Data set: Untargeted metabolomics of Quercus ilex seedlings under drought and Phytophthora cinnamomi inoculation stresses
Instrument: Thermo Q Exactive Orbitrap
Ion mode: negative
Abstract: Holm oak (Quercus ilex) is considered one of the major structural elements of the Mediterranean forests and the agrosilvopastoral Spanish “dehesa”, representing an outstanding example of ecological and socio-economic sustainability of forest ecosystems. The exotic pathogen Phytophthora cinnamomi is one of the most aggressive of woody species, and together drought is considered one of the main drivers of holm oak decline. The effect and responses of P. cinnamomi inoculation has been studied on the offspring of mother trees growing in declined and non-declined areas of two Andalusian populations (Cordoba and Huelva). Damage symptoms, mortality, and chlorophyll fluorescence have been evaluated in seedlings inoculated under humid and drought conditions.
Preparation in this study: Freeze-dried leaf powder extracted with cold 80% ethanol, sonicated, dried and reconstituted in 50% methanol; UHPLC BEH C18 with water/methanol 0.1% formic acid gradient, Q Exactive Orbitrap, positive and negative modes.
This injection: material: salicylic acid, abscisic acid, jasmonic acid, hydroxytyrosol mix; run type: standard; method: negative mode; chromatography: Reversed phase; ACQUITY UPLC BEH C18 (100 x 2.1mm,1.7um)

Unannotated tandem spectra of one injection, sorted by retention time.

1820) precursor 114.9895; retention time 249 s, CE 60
{"peak_list": {"68.9958": 100.0, "69.9991": 3.1, "97.9313": 16.4, "114.9898": 2.3}}

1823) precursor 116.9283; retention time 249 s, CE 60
{"peak_list": {"99.9258": 85.5, "116.9286": 100.0}}

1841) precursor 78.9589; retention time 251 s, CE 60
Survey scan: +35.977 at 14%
{"peak_list": {"62.9641": 0.8, "78.9591": 100.0}}

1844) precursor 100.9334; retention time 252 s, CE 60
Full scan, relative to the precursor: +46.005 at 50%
{"peak_list": {"60.5511": 1.2, "62.2802": 1.2, "83.9308": 16.2, "91.4603": 4.1, "100.9336": 100.0}}

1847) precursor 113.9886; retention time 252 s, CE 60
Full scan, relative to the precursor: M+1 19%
{"peak_list": {"68.9958": 100.0, "69.9991": 92.2, "113.9889": 5.0}}

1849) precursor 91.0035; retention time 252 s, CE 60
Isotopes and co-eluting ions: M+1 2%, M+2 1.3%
{"peak_list": {"52.2819": 77.8, "54.3079": 79.1, "66.4219": 100.0, "75.3155": 92.1}}

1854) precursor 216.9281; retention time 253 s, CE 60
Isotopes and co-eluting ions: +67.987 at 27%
{"peak_list": {"78.9591": 100.0, "96.9696": 39.7}}

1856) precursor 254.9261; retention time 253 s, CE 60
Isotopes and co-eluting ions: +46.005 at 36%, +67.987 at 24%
{"peak_list": {"53.8979": 2.4, "78.9590": 100.0, "122.0836": 3.0, "186.9390": 29.7, "217.1153": 3.4, "253.2272": 3.0}}

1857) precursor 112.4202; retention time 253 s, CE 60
{"peak_list": {"68.9957": 100.0}}

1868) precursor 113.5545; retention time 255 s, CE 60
{"peak_list": {"68.9958": 100.0, "69.9991": 94.6}}

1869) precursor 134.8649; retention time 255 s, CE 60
{"peak_list": {"54.0397": 1.6, "78.9590": 10.5, "92.0257": 2.3, "94.1132": 2.3, "96.9697": 11.3, "99.9255": 9.3, "115.0175": 2.0, "134.8654": 100.0}}

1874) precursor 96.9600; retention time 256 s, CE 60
{"peak_list": {"78.9590": 100.0}}
